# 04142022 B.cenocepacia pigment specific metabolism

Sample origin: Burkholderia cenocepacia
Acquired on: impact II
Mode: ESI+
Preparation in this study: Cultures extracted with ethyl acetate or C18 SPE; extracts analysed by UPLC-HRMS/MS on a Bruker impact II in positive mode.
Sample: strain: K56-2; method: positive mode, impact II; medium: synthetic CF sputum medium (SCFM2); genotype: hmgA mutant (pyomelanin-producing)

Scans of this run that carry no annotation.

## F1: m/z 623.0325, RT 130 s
125.991[9],269.936[11],274.935[7],287.947[10],289.943[13],290.927[7],291.938[8],292.922[7],311.948[7],329.959[9],331.954[16],333.950[10],351.960[15],353.956[6],373.962[7],391.976[7],393.970[36],395.966[6],413.978[18],415.973[15],455.986[26],457.983[9],475.995[27],477.990[37],540.007[72],541.007[7],558.018[19],623.033[100]

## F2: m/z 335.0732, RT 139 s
84.081[100],85.084[5],238.091[11],255.117[13],335.072[14]

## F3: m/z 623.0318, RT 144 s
125.992[10],267.941[6],269.936[13],274.933[6],287.950[7],289.943[14],290.928[12],291.938[10],309.953[7],311.948[7],329.960[9],331.954[24],333.951[13],351.961[19],353.955[11],373.965[11],393.970[43],395.966[9],413.976[28],415.972[18],455.989[23],457.986[6],475.994[31],477.989[45],540.006[78],541.005[11],558.017[28],623.030[100]

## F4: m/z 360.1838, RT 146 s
112.112[4],137.024[100],138.027[7],194.081[57],360.184[43]

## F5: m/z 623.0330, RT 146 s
125.992[7],186.964[7],267.942[6],269.937[8],274.935[7],287.951[7],289.943[12],290.926[9],291.940[8],311.947[7],329.958[9],331.954[24],333.950[7],351.962[15],352.945[7],373.963[8],393.970[34],395.966[6],413.977[24],415.973[17],455.988[28],457.984[11],475.994[30],477.989[36],540.008[69],541.009[10],558.017[27],623.031[100]

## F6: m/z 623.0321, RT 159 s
125.992[7],186.962[6],248.980[7],269.937[11],287.949[7],289.943[13],290.927[8],311.946[7],329.959[8],331.954[23],333.950[5],351.958[12],352.942[6],353.956[11],371.968[5],373.962[7],393.971[31],413.978[29],415.972[21],455.988[26],457.985[9],475.995[29],477.989[40],540.007[76],541.009[8],558.017[26],623.031[100]

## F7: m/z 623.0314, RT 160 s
125.991[14],248.980[7],269.938[14],287.947[9],289.943[17],290.931[9],309.951[7],311.947[9],329.958[7],331.953[29],333.951[8],349.965[7],351.960[15],353.956[8],371.969[7],373.963[7],393.971[39],395.967[6],413.976[21],415.974[21],455.989[26],457.982[12],475.994[34],477.990[42],540.005[70],541.010[8],558.017[29],623.030[100]

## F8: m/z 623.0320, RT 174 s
125.992[11],168.002[7],186.962[6],267.944[10],269.936[12],287.950[11],289.944[20],290.928[10],291.939[7],329.959[8],331.954[28],333.949[11],351.958[21],353.958[10],373.964[9],391.975[8],393.970[40],395.964[9],413.977[31],415.972[25],455.987[25],457.985[11],475.995[33],477.990[59],540.006[89],541.012[10],558.016[33],623.031[100]

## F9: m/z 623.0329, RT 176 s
125.991[15],186.964[8],267.941[7],269.938[14],274.932[9],287.947[9],289.942[19],290.928[12],291.941[11],309.951[7],329.959[9],331.953[28],333.947[11],349.966[7],351.958[15],353.955[11],373.968[8],393.970[47],395.967[11],413.978[21],415.972[27],455.987[30],457.983[12],475.996[32],477.989[51],540.006[83],558.018[25],623.031[100]

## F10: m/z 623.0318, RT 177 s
125.991[12],186.964[7],269.937[10],289.944[14],290.926[7],291.939[7],331.954[23],333.947[6],351.961[13],352.943[8],353.957[10],371.970[6],373.962[6],393.972[37],395.966[7],413.976[21],415.972[14],455.990[20],457.984[7],475.994[27],477.990[39],540.006[76],541.010[8],558.016[28],623.032[100]

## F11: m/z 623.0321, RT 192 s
125.991[13],245.938[6],248.978[6],267.942[9],269.936[12],287.948[9],289.944[20],290.929[13],291.940[11],292.923[7],309.953[8],311.949[6],331.954[28],351.960[17],352.944[8],353.955[11],393.972[45],395.966[8],413.978[28],415.972[23],455.988[32],457.981[10],475.994[31],477.989[43],540.006[80],541.011[15],558.018[29],623.032[100]

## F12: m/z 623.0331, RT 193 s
125.992[11],248.981[6],267.940[8],269.936[14],289.943[15],290.927[8],291.939[12],311.946[7],329.959[8],331.953[23],333.950[8],349.965[7],351.960[15],352.943[8],353.954[10],371.968[7],373.962[10],393.971[37],395.966[11],413.977[16],415.972[19],455.989[27],475.993[30],477.991[34],540.007[75],541.008[11],558.018[29],623.031[100]

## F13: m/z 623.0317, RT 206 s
125.992[8],267.942[6],269.936[12],274.935[9],289.944[16],290.928[10],291.940[10],292.922[8],329.958[9],331.953[28],333.949[9],351.961[16],393.971[41],413.976[24],415.972[20],455.989[24],475.994[31],477.989[46],540.006[76],541.009[10],558.016[27],623.033[100]

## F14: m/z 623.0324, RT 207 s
125.991[10],168.000[6],269.937[13],289.943[13],290.928[9],291.938[8],311.949[8],329.960[10],331.955[20],333.951[8],351.959[15],353.957[7],373.964[6],393.970[30],413.977[19],415.973[19],455.989[24],457.985[8],475.993[27],477.990[36],540.005[68],541.011[8],558.015[24],623.031[100]

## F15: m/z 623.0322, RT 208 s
125.992[14],168.002[6],248.980[7],267.942[7],269.935[12],274.932[8],289.944[21],290.928[13],291.938[13],329.957[9],331.954[24],349.963[8],351.960[25],373.964[8],393.971[51],395.969[8],413.976[30],415.974[26],416.956[8],455.987[30],457.983[8],475.992[29],477.988[47],540.008[84],541.009[11],558.017[34],623.032[100]

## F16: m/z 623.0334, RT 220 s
125.992[9],186.965[7],267.942[8],269.937[12],287.948[9],289.943[15],290.929[11],291.939[8],311.947[9],329.958[8],331.954[22],333.949[7],351.960[19],353.957[9],354.939[7],373.964[10],393.971[41],413.979[18],415.972[20],455.988[26],457.984[7],475.994[32],477.989[36],540.007[74],558.018[29],623.032[100]

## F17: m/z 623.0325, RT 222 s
125.991[13],186.964[8],245.937[7],269.938[17],287.946[8],289.942[19],290.926[10],291.938[11],292.926[7],329.956[9],331.953[27],349.963[9],351.959[19],373.964[8],393.970[37],395.967[9],413.976[23],415.973[18],455.988[26],457.981[9],475.993[30],477.990[37],540.006[73],541.011[12],558.018[27],623.031[100]

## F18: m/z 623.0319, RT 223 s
125.991[10],186.964[6],269.938[16],274.933[8],289.943[16],290.927[10],291.939[10],311.948[8],329.958[9],331.954[30],333.949[10],351.961[25],352.945[9],353.957[7],373.965[10],393.970[41],395.966[10],413.978[29],415.972[26],455.988[26],457.987[11],475.994[32],477.990[37],540.008[87],541.011[11],558.017[27],623.032[100]

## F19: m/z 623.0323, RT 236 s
125.992[11],267.941[8],269.940[11],287.948[8],289.944[14],290.928[11],291.941[8],311.950[8],329.958[7],331.953[30],333.951[9],349.963[7],351.960[16],353.954[7],393.972[34],395.966[9],413.977[24],415.973[17],455.987[23],475.993[29],477.990[45],540.006[75],541.007[10],558.016[25],623.031[100]

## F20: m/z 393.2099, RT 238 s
84.081[4],393.210[100]

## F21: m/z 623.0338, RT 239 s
125.991[8],186.964[6],269.937[13],274.932[7],287.947[6],289.943[15],290.928[12],291.938[9],311.947[9],329.958[7],331.953[20],333.951[8],351.959[16],353.956[8],373.962[9],381.182[7],391.975[6],393.970[32],395.967[7],413.977[24],415.973[20],455.987[24],475.995[29],477.988[41],540.006[70],541.008[11],558.018[30],623.031[100]

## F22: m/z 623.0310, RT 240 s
125.992[12],186.964[9],269.936[11],274.932[7],287.947[7],289.944[12],290.929[11],291.940[14],292.923[8],311.947[7],329.959[12],331.954[23],351.961[15],353.955[8],373.964[11],393.972[42],413.976[30],415.972[20],455.988[35],457.984[10],475.994[28],477.990[47],540.007[85],541.009[10],558.017[39],623.032[100]

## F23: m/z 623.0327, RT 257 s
125.992[13],269.937[17],289.944[16],290.928[10],291.940[8],331.954[20],333.951[9],351.962[12],353.955[9],373.963[7],393.970[48],395.967[8],413.975[20],415.972[19],455.987[20],475.993[24],477.991[35],540.008[70],558.017[19],623.032[100]

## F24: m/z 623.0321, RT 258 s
125.991[9],269.937[12],287.947[7],289.944[13],290.928[9],291.940[9],331.954[24],351.961[15],393.970[36],413.977[20],415.973[14],455.988[25],457.985[9],475.993[29],477.989[35],540.006[69],541.006[11],558.017[31],623.032[100]

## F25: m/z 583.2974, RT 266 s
111.044[4],159.113[14],172.097[5],187.108[5],232.118[100],233.121[10],352.186[7]

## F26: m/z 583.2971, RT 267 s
104.071[5],111.044[4],128.071[5],129.055[5],159.113[18],172.097[5],187.108[5],232.118[100],233.122[10],352.187[6]

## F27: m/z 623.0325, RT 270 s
84.081[6],125.991[13],248.979[7],269.937[13],274.931[8],289.942[14],290.926[9],291.939[10],311.945[8],329.958[7],331.953[27],333.949[8],351.959[17],352.944[7],353.954[9],373.965[11],393.971[44],395.965[8],413.976[24],415.972[24],455.987[30],457.982[9],475.994[36],477.990[46],540.006[70],558.015[33],623.032[100]

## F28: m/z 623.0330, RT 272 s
84.081[7],125.991[12],248.979[8],269.937[15],274.933[7],287.949[9],289.943[19],290.927[12],291.940[10],311.947[11],331.955[34],333.951[9],351.961[24],353.953[15],373.963[9],393.972[44],395.967[10],413.977[29],415.972[24],455.988[29],475.993[35],477.989[46],540.008[77],558.017[31],623.032[100]

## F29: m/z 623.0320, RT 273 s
125.991[7],248.982[7],269.937[8],287.947[7],289.944[12],290.929[7],292.923[7],331.954[26],351.959[19],353.954[8],391.976[8],393.969[30],413.977[21],415.972[18],455.987[23],457.984[8],475.996[25],477.989[34],540.006[71],541.007[9],558.016[25],623.031[100]

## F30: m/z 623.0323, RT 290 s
125.991[7],269.937[12],287.948[7],289.942[11],290.928[10],291.938[11],331.953[20],333.950[7],347.105[7],349.965[6],351.959[15],352.945[8],353.956[7],393.970[37],413.974[21],415.976[13],455.985[26],475.994[26],477.990[40],540.005[70],558.017[25],623.031[100]

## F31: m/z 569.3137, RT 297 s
84.081[4],286.020[12],569.314[100]

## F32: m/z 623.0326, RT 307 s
86.096[6],125.992[7],274.934[8],287.946[8],289.943[10],290.926[6],291.939[10],309.951[7],311.947[9],331.954[19],349.964[7],351.961[15],353.955[11],373.964[7],393.970[35],413.977[21],415.972[14],455.988[23],457.982[7],475.992[28],477.989[34],540.005[71],541.007[9],558.018[23],623.033[100]

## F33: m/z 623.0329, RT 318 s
86.096[7],125.991[12],267.941[7],269.938[8],289.944[13],290.926[9],291.938[9],331.955[18],333.952[7],351.961[17],353.956[9],373.965[7],393.971[32],395.970[8],413.978[23],415.973[19],455.988[26],457.986[8],475.994[21],477.992[34],540.007[69],541.009[10],558.019[24],623.032[100]

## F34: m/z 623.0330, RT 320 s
86.096[6],125.992[11],186.962[7],269.937[14],287.946[7],289.944[19],290.925[9],291.940[11],309.951[10],329.957[10],331.954[28],349.964[9],351.961[18],353.955[13],373.963[11],393.971[44],413.977[23],415.972[19],455.988[27],475.993[32],477.988[45],540.005[79],541.002[13],558.017[41],623.030[100]

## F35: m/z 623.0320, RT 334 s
125.992[12],267.940[7],269.936[11],287.948[10],289.945[16],290.927[12],329.962[9],331.954[24],351.961[17],353.953[9],373.966[11],393.971[35],413.977[18],415.973[23],455.988[23],475.993[25],477.990[39],540.006[73],558.016[31],623.031[100]

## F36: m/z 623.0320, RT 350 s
84.080[6],125.992[12],269.936[14],289.943[12],290.927[10],291.939[9],329.042[21],329.958[11],331.953[24],351.962[18],353.953[10],393.971[32],413.977[21],415.970[17],455.990[19],475.994[27],477.990[35],540.006[70],558.020[32],623.030[100]

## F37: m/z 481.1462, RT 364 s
84.081[100],86.096[27],138.055[5],167.016[4],181.032[10],204.102[9],206.117[7],215.019[23],232.097[6],250.107[13],267.133[7],336.038[13],338.049[5],407.112[10],417.131[7],419.148[10],421.125[7],463.135[9],481.146[91]

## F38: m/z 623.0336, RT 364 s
84.081[9],86.097[8],125.991[9],269.936[12],289.943[14],331.953[21],332.040[14],351.960[16],393.971[37],413.976[25],415.972[20],455.986[20],475.995[23],477.990[32],540.006[66],541.012[8],558.017[26],623.033[100]

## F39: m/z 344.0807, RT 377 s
84.081[100],85.083[5],86.097[5],171.030[6],199.025[36],211.996[25],213.003[8],214.010[6],227.020[21],245.984[16],261.008[47],262.010[6],344.081[39]

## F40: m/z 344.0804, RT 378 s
84.081[100],85.084[7],86.097[5],171.030[5],199.024[37],200.028[4],211.996[25],213.002[6],214.010[5],227.020[20],245.984[16],261.007[43],262.010[6],344.081[39]

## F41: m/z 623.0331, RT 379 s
84.080[7],125.991[11],269.935[8],289.944[11],290.928[9],331.953[25],333.024[18],349.966[8],351.962[17],353.954[10],373.964[8],393.971[31],413.975[17],415.972[17],455.987[22],475.994[23],477.988[30],540.006[65],541.008[9],558.018[20],623.031[100]

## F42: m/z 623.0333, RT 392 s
84.081[9],125.992[17],267.941[11],269.937[17],287.946[12],289.942[24],290.928[18],291.940[15],311.947[15],331.953[30],333.023[8],333.951[14],349.966[11],351.960[22],352.946[10],353.957[15],391.974[10],393.970[56],413.978[32],415.973[31],455.988[42],457.982[12],475.996[48],477.989[60],540.007[95],541.010[15],558.016[40],623.031[100]

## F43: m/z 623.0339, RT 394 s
125.991[7],267.941[8],269.937[13],287.949[9],289.942[16],290.927[11],291.938[11],329.959[9],331.955[25],333.948[8],349.965[7],351.962[17],353.956[12],393.970[42],413.979[25],415.975[22],455.989[25],457.985[11],475.995[34],477.990[45],540.007[73],541.009[13],558.016[33],623.032[100]

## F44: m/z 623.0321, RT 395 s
125.991[12],269.936[17],287.947[11],289.944[17],290.926[10],311.948[8],331.953[25],351.959[19],353.955[11],393.972[39],413.978[22],415.972[20],455.986[27],475.993[30],477.990[36],540.006[77],558.016[24],623.031[100]

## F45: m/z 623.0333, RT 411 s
125.991[11],269.936[14],289.942[18],290.926[9],291.940[8],329.961[8],331.953[23],351.959[16],393.971[38],395.965[10],413.976[22],415.973[17],455.987[21],457.983[9],475.993[28],477.990[40],540.006[69],541.009[13],558.017[28],623.033[100]

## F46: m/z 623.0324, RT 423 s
86.096[9],125.991[13],287.949[9],289.945[17],329.958[9],331.954[28],351.960[17],373.965[11],393.971[41],413.977[22],415.975[18],455.988[27],475.995[34],477.989[33],540.006[84],541.010[10],558.015[27],623.030[100]

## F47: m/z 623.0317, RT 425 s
125.994[8],269.936[12],287.948[8],289.942[16],290.927[9],331.954[24],351.962[14],353.955[8],393.972[34],395.965[8],413.977[18],415.972[17],455.988[29],457.985[8],475.994[26],477.992[39],540.008[71],558.017[28],623.032[100]

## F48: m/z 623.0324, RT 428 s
125.993[7],269.935[11],289.944[12],291.938[10],331.953[20],351.959[11],353.954[7],393.970[35],413.977[16],415.974[16],455.987[22],475.993[22],477.988[31],540.005[67],558.014[28],623.032[100]

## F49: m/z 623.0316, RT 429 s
125.991[11],269.937[9],289.944[14],290.927[14],292.925[8],331.955[18],333.951[8],351.960[16],353.956[8],373.965[10],393.969[30],413.978[21],415.973[19],455.987[27],475.995[28],477.989[30],540.007[74],558.017[20],623.031[100]

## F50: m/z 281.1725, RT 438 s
279.157[21],281.172[100]

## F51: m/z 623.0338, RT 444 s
125.992[16],269.937[11],289.944[19],331.955[23],333.949[9],351.961[19],393.971[37],413.976[22],415.972[14],455.990[29],475.995[28],477.992[37],540.007[71],558.019[31],623.032[100]
